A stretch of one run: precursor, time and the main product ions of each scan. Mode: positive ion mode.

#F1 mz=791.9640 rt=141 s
136.080, int 100
102.060, int 90
84.050, int 77
199.151, int 69
154.129, int 65
791.962, int 54
84.084, int 51
86.099, int 41
586.828, int 30
586.315, int 21

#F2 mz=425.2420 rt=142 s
425.246, int 100
135.084, int 28
259.099, int 17
226.090, int 15
203.106, int 14
280.107, int 12
163.081, int 11
417.936, int 10
98.013, int 10
111.108, int 10

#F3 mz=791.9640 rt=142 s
154.128, int 100
84.048, int 89
102.059, int 84
136.079, int 65
791.969, int 62
586.320, int 55
199.148, int 41
84.085, int 36
552.330, int 27
783.460, int 24

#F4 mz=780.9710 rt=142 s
199.151, int 100
154.128, int 70
136.081, int 67
70.068, int 39
183.154, int 38
153.143, int 29
185.135, int 23
211.150, int 22
200.156, int 17
199.131, int 14

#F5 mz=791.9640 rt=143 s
154.129, int 100
102.058, int 97
136.080, int 68
84.049, int 62
199.145, int 59
153.143, int 41
586.815, int 39
70.069, int 38
586.321, int 38
642.331, int 35

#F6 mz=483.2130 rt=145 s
483.209, int 100
310.111, int 24
155.064, int 9
311.117, int 8
210.079, int 8
346.135, int 7
198.072, int 6
144.097, int 6
188.115, int 5
351.230, int 5

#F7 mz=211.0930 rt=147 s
169.082, int 100
193.083, int 63
115.059, int 61
140.055, int 46
167.067, int 25
168.073, int 22
192.075, int 18
211.093, int 12
166.070, int 11
142.068, int 10

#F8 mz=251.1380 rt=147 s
94.034, int 100
122.029, int 29
132.909, int 26
149.913, int 26
112.046, int 23
223.090, int 22
135.085, int 22
86.099, int 19
218.927, int 17
107.055, int 13

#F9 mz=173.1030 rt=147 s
115.058, int 100
91.061, int 69
140.947, int 52
145.072, int 42
105.075, int 33
116.065, int 33
127.059, int 32
117.075, int 28
79.057, int 27
131.079, int 26

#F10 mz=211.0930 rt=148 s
169.082, int 100
115.059, int 65
193.083, int 57
140.055, int 40
167.067, int 25
168.074, int 24
192.075, int 17
211.094, int 12
166.070, int 10
170.085, int 10

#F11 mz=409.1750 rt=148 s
409.171, int 100
375.218, int 11
241.091, int 6
323.043, int 5
120.093, int 4
182.045, int 4
327.853, int 4
287.849, int 3
193.138, int 3
202.082, int 3

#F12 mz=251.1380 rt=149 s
94.033, int 100
86.099, int 92
122.030, int 46
107.053, int 32
132.912, int 26
121.049, int 18
168.910, int 18
139.055, int 17
133.916, int 16
129.075, int 15

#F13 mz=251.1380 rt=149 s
94.033, int 100
122.028, int 39
86.100, int 38
107.054, int 25
218.932, int 20
132.910, int 20
112.046, int 20
141.075, int 12
152.067, int 11
236.112, int 11

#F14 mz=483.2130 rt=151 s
483.213, int 100
206.064, int 20
155.096, int 17
425.798, int 16
154.083, int 11
406.791, int 11
145.067, int 8
348.049, int 8
261.179, int 7
358.793, int 6

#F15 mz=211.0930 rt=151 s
169.082, int 100
193.083, int 59
115.059, int 48
140.055, int 35
167.067, int 23
168.074, int 19
192.075, int 16
211.095, int 10
141.060, int 8
142.070, int 8

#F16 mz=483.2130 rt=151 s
483.210, int 100
310.105, int 19
95.069, int 18
129.076, int 16
425.796, int 14
179.106, int 13
266.821, int 13
91.056, int 13
173.098, int 13
240.162, int 12

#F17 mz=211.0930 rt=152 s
169.082, int 100
193.082, int 61
115.060, int 47
140.054, int 30
167.067, int 23
168.074, int 23
192.075, int 16
166.069, int 11
211.094, int 7
194.084, int 6

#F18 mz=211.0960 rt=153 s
169.082, int 100
193.082, int 59
115.059, int 49
140.054, int 33
168.074, int 21
192.075, int 21
167.066, int 21
166.071, int 12
142.069, int 6
170.085, int 6

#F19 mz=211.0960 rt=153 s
169.082, int 100
193.080, int 51
115.059, int 37
140.056, int 35
168.071, int 31
192.076, int 30
167.065, int 15
211.097, int 13
139.058, int 11
142.067, int 10

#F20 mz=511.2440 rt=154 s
407.232, int 100
408.234, int 24
363.204, int 11
217.126, int 5
91.058, int 5
241.091, int 4
213.098, int 3
364.208, int 3
117.075, int 3
141.076, int 3

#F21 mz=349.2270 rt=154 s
155.091, int 100
167.092, int 99
141.076, int 81
181.107, int 76
128.068, int 71
129.074, int 67
169.108, int 63
179.090, int 53
166.083, int 50
153.075, int 47

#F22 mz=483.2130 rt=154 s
135.086, int 100
173.106, int 46
423.189, int 30
107.053, int 19
97.077, int 12
326.166, int 12
321.000, int 11
352.114, int 10
91.056, int 10
136.087, int 9

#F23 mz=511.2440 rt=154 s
407.231, int 100
408.233, int 27
363.204, int 13
409.236, int 4
217.126, int 4
129.074, int 3
241.092, int 3
213.096, int 3
143.090, int 3
91.059, int 3

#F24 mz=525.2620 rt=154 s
407.232, int 100
408.233, int 20
217.127, int 7
91.056, int 7
363.208, int 7
143.083, int 6
159.073, int 5
241.091, int 5
129.073, int 5
103.055, int 5

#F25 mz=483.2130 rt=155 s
135.086, int 100
423.186, int 52
173.102, int 34
209.124, int 28
250.129, int 21
483.212, int 20
424.193, int 16
208.045, int 15
200.057, int 10
216.101, int 9

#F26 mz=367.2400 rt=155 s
91.059, int 100
129.075, int 93
155.090, int 91
167.090, int 79
141.074, int 76
105.074, int 74
181.108, int 61
153.074, int 52
165.076, int 49
117.075, int 46

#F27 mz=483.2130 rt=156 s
135.086, int 100
173.102, int 62
423.189, int 55
209.126, int 30
424.186, int 25
483.213, int 23
107.053, int 21
409.788, int 20
136.092, int 19
169.101, int 16

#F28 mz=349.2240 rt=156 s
167.091, int 100
155.091, int 99
129.075, int 83
153.075, int 57
141.075, int 56
181.108, int 56
169.106, int 45
179.091, int 43
165.076, int 42
166.082, int 40

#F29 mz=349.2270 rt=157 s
167.091, int 100
155.090, int 85
129.074, int 80
141.075, int 64
91.058, int 51
181.107, int 48
153.075, int 45
168.099, int 45
169.107, int 43
165.076, int 42

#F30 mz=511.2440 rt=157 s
407.231, int 100
408.234, int 23
363.203, int 15
91.059, int 5
217.127, int 4
117.073, int 4
364.208, int 4
213.094, int 4
409.232, int 3
141.073, int 3

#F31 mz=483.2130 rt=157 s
135.086, int 100
423.191, int 52
209.125, int 45
173.103, int 38
483.218, int 21
154.069, int 11
407.803, int 10
221.118, int 9
424.214, int 9
279.149, int 7

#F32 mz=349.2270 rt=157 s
167.091, int 100
155.091, int 73
179.089, int 70
91.059, int 61
165.074, int 56
141.075, int 55
166.081, int 54
128.065, int 52
129.074, int 50
157.105, int 50

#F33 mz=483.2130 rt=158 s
135.087, int 100
173.103, int 68
423.189, int 33
483.207, int 27
174.100, int 22
106.075, int 22
136.092, int 19
209.119, int 17
153.113, int 16
426.804, int 16

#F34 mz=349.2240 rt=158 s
167.090, int 100
129.073, int 90
165.075, int 82
128.068, int 73
155.091, int 69
169.106, int 57
153.075, int 57
181.106, int 56
178.085, int 52
209.879, int 52

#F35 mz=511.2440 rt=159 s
407.229, int 100
408.232, int 23
363.198, int 12
217.124, int 8
91.059, int 6
131.092, int 6
389.223, int 3
93.075, int 3
105.075, int 3
388.073, int 3

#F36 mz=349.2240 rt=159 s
129.074, int 100
181.108, int 92
128.066, int 82
141.074, int 77
143.091, int 60
155.089, int 57
165.075, int 52
131.089, int 48
91.058, int 45
166.083, int 44

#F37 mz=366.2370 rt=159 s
289.848, int 100
128.067, int 88
167.090, int 78
155.092, int 71
287.858, int 68
129.075, int 60
179.093, int 56
115.061, int 52
153.074, int 47
265.058, int 47

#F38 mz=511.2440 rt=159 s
407.231, int 100
408.231, int 22
363.210, int 12
79.061, int 5
93.073, int 4
91.061, int 4
107.054, int 4
181.114, int 3
115.061, int 3
154.089, int 3

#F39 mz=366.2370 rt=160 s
91.059, int 100
105.074, int 58
287.861, int 42
117.074, int 41
155.090, int 39
183.123, int 38
141.078, int 36
129.075, int 30
289.848, int 27
128.068, int 26

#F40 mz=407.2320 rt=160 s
288.874, int 100
170.107, int 67
367.812, int 67
93.072, int 62
103.092, int 59
288.068, int 59
223.106, int 55
97.983, int 53
70.071, int 48
264.988, int 48

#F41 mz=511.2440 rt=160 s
407.230, int 100
241.096, int 17
408.238, int 15
363.199, int 14
408.215, int 13
169.101, int 12
171.124, int 9
91.060, int 9
131.087, int 8
117.074, int 7

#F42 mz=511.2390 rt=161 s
407.227, int 100
408.238, int 31
363.207, int 19
119.054, int 17
141.070, int 16
91.059, int 15
271.043, int 10
213.907, int 9
165.134, int 9
129.072, int 8

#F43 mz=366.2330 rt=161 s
265.054, int 100
91.059, int 62
289.849, int 60
93.074, int 38
129.076, int 37
131.086, int 33
105.074, int 33
287.858, int 33
155.088, int 31
107.053, int 30

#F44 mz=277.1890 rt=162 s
179.112, int 100
235.177, int 99
133.916, int 80
132.908, int 56
149.912, int 45
150.919, int 32
180.114, int 19
163.076, int 17
151.929, int 17
201.051, int 17

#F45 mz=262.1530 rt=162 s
246.119, int 100
247.126, int 37
262.152, int 25
186.098, int 15
232.103, int 15
203.136, int 14
187.106, int 13
202.129, int 5
146.067, int 4
205.082, int 4

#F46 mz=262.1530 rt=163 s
246.120, int 100
247.126, int 34
262.152, int 26
232.103, int 17
187.106, int 15
186.098, int 14
203.137, int 14
248.129, int 7
205.079, int 6
202.129, int 5

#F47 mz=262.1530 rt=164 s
246.121, int 100
247.126, int 33
262.152, int 30
203.138, int 19
187.105, int 17
232.103, int 16
186.098, int 13
202.129, int 5
188.111, int 5
206.089, int 4

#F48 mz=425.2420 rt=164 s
425.242, int 100
259.103, int 62
234.026, int 26
261.042, int 21
407.204, int 21
321.059, int 21
287.074, int 20
135.041, int 18
215.074, int 18
348.823, int 16

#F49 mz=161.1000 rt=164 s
131.054, int 100
105.074, int 76
115.058, int 57
145.071, int 56
121.069, int 49
103.058, int 48
91.058, int 46
77.042, int 43
127.060, int 42
146.078, int 41

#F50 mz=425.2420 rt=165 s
425.244, int 100
259.096, int 54
321.062, int 40
287.082, int 15
260.099, int 13
193.027, int 12
347.818, int 12
407.229, int 11
151.094, int 11
215.084, int 11

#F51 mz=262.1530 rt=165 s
246.120, int 100
247.126, int 32
262.152, int 23
203.137, int 17
232.104, int 15
187.105, int 15
186.097, int 13
146.104, int 5
188.112, int 4
248.128, int 4

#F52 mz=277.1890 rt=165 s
179.113, int 100
235.177, int 84
236.179, int 14
133.917, int 13
219.145, int 12
180.116, int 12
217.167, int 9
163.081, int 9
149.912, int 9
123.048, int 9

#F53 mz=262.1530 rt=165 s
246.120, int 100
247.126, int 38
262.152, int 29
203.136, int 16
187.105, int 14
232.103, int 13
186.097, int 11
188.111, int 5
206.087, int 5
146.103, int 4

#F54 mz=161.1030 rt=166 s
131.054, int 100
121.069, int 80
145.071, int 56
103.059, int 55
115.059, int 53
91.059, int 50
105.074, int 50
146.077, int 44
77.042, int 42
128.067, int 39

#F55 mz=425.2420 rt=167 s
425.242, int 100
259.102, int 58
407.235, int 27
217.125, int 20
321.067, int 15
215.077, int 9
408.243, int 8
367.843, int 7
91.064, int 6
260.101, int 6

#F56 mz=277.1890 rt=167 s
235.176, int 100
179.112, int 94
133.917, int 27
149.912, int 22
132.909, int 18
236.182, int 16
219.145, int 15
151.921, int 10
217.164, int 9
123.048, int 9

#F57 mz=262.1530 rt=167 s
246.120, int 100
262.152, int 29
247.124, int 29
186.098, int 16
203.137, int 16
232.104, int 14
187.104, int 12
188.111, int 5
145.091, int 5
202.130, int 4

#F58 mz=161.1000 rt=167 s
131.055, int 100
145.071, int 90
121.070, int 86
146.076, int 85
103.058, int 84
127.059, int 77
105.075, int 69
115.058, int 67
128.066, int 62
91.058, int 50

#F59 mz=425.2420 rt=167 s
425.240, int 100
259.103, int 55
321.061, int 20
169.995, int 15
407.225, int 15
215.074, int 10
260.104, int 9
220.009, int 8
272.035, int 8
287.076, int 8

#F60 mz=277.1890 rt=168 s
235.176, int 100
179.112, int 71
133.914, int 63
149.912, int 45
132.909, int 32
167.924, int 22
150.915, int 20
129.073, int 13
151.930, int 13
123.049, int 13
